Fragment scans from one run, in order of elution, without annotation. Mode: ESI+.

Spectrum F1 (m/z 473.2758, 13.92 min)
m/z  интенсивность
81.0704  8
91.0526  8
93.0715  11
95.0850  17
105.0689  10
107.0857  12
109.0997  22
119.0855  9
121.1029  8
135.1290  8
145.1005  8
147.1178  8
149.1349  8
159.1163  16
161.1294  10
163.1530  8
185.1327  10
191.1440  8
199.1481  17
231.1402  10
245.1572  14
255.2106  20
273.2225  14
283.2013  23
301.2134  88
302.2217  29
319.2292  100
320.2331  25

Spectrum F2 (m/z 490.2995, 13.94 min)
m/z  интенсивность
81.0696  4
91.0555  6
95.0850  4
105.0639  4
107.0880  6
109.1029  7
135.1163  4
157.1056  5
161.1258  5
163.1468  5
173.1294  7
185.1307  4
199.1314  4
201.1689  5
205.1573  6
218.1765  4
249.2681  4
255.2067  14
273.2285  10
283.2047  11
301.2152  45
302.2312  5
319.2261  100
320.2287  17
337.2309  18
338.2231  4
387.1776  5
455.2759  5

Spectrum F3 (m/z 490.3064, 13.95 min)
m/z  интенсивность
95.0860  6
109.1022  5
119.0879  4
121.0989  8
135.1223  4
147.1334  4
148.1421  5
149.1261  9
161.1353  5
163.1545  7
187.1433  4
193.1187  6
199.1439  7
239.1661  4
245.1533  8
255.2116  9
265.1899  5
273.2165  15
274.2210  7
283.1983  8
301.2161  40
302.2258  6
319.2276  100
320.2319  9
320.3113  5
321.2274  6
337.2387  29
338.2339  8

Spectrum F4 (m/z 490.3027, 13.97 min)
m/z  интенсивность
95.0867  8
107.0856  7
109.1000  8
119.0856  10
121.1004  7
123.1193  8
133.1046  8
135.1180  12
145.0988  6
147.1176  6
149.1255  6
157.0946  8
175.1451  7
177.1238  6
199.1470  6
221.1509  6
245.1456  11
255.2063  10
273.2204  15
283.2096  15
301.2192  48
302.2240  19
303.2332  6
319.2286  100
320.2278  35
337.2345  81
338.2450  21
455.2958  5

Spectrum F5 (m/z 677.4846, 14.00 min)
m/z  интенсивность
123.1105  6
135.1165  6
139.1144  13
177.1798  6
197.1326  6
199.1324  6
287.2387  5
303.2346  8
305.2462  31
307.2211  6
319.2264  9
320.2239  6
321.2397  10
322.2422  13
323.2581  100
324.2628  24
325.2597  7
337.2328  29
338.2380  12
339.2495  14
339.3712  4
340.2376  8
355.2484  12
357.2702  5
640.4545  4
641.5389  4
659.4819  4
659.5553  5

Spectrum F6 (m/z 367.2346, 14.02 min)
m/z  интенсивность
81.0699  31
83.0851  29
93.0700  30
95.0850  34
105.0700  27
107.0867  51
109.1025  43
119.0844  28
121.1031  40
123.1172  59
131.0843  30
133.1013  100
145.1017  20
147.1164  67
151.1119  48
159.1168  28
161.1335  22
165.0906  20
175.1433  21
211.1454  24
253.1945  39
269.1925  18
271.2059  37
281.1880  25
289.2137  24
299.1978  51
315.1934  22
317.2072  32

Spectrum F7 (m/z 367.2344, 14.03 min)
m/z  интенсивность
81.0697  18
93.0697  19
95.0841  18
105.0698  18
107.0868  35
109.1003  23
119.0866  26
121.1006  30
123.1153  32
131.0855  13
133.1012  100
134.1052  17
135.1137  21
145.1007  17
147.1179  41
151.1107  41
161.1308  19
171.1186  14
173.1314  21
175.1483  19
197.1316  14
253.1925  23
271.2042  26
281.1911  18
289.2142  23
299.1997  44
300.1898  14
317.2118  28

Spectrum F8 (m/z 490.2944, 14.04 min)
m/z  интенсивность
81.0715  8
93.0727  11
109.0646  7
109.0988  8
121.1044  8
123.1135  8
131.0842  12
133.0994  11
135.1183  7
145.1047  11
147.1139  16
149.1334  9
157.1014  7
159.1165  10
163.1491  8
187.1120  7
199.1467  9
231.1294  7
255.2017  14
273.2170  13
283.2088  21
301.2176  56
302.2189  12
319.2270  66
320.2370  23
337.2397  100
338.2404  23
338.2811  13

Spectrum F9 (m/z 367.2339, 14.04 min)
m/z  интенсивность
91.0551  17
93.0703  24
95.0863  29
105.0703  29
107.0872  44
109.1007  21
119.0852  34
121.1009  39
123.1163  55
131.0853  19
133.1010  100
135.1176  19
145.1017  18
147.1180  42
151.1118  44
159.1194  17
161.1330  19
173.1327  19
175.1518  15
185.1311  17
193.1212  17
197.1354  18
211.1469  17
253.1950  19
271.2056  31
289.2177  33
299.1996  53
317.2098  38

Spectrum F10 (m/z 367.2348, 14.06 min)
m/z  интенсивность
81.0718  22
93.0695  17
95.0838  27
105.0677  17
107.0861  32
109.1002  22
111.0815  12
119.0865  27
121.1011  30
123.1157  56
131.0858  18
133.1006  100
135.1154  19
147.1145  36
151.1122  38
161.1362  16
165.0903  12
173.1320  17
175.1479  22
193.1209  21
197.1324  15
211.1460  16
253.1933  28
271.2050  29
281.1890  16
289.2157  22
299.1986  54
317.2111  38

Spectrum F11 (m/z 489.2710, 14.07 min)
m/z  интенсивность
81.0680  26
91.0528  20
93.0714  20
95.0852  21
107.0862  27
109.1007  41
121.1012  17
123.1172  27
131.0833  17
133.0982  23
145.1032  19
159.1180  18
161.1350  25
185.1304  19
187.1417  15
199.1430  19
213.1743  16
231.1388  15
245.1578  15
255.2136  32
265.1959  16
273.2209  16
301.2143  100
302.2234  27
319.2243  71
320.2326  21
337.2405  47
338.2411  18

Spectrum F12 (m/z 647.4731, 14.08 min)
m/z  интенсивность
123.1153  6
127.1115  7
139.1090  11
167.1055  8
169.1279  5
177.1539  5
215.1983  5
287.2364  5
289.2276  6
305.2504  20
306.2401  14
307.2295  41
308.2257  14
309.3087  5
323.2552  100
324.2614  23
325.2343  16
430.2389  7
632.6368  6

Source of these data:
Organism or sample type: Eremophila gilesii
Acquired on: micrOTOF-Q II
Study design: Leaf extracts of 291 species and subspecies of the plant tribe Myoporeae, mainly Eremophila, were profiled by untargeted LC-MS/MS to build a molecular network of chemical diversity. Samples are grouped by phylogenetic clade, leaf traits, pollination, distribution and traditional use. Pooled QC samples are included.
Preparation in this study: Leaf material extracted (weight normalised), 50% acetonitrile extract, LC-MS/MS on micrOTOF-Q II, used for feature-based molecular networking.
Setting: eremean
Phylogenetic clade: h12
Material: leaf extract
Project: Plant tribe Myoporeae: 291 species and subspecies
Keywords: Eremophila, Scrophulariaceae, Myoporeae, diterpenoid, serrulatane, viscidane
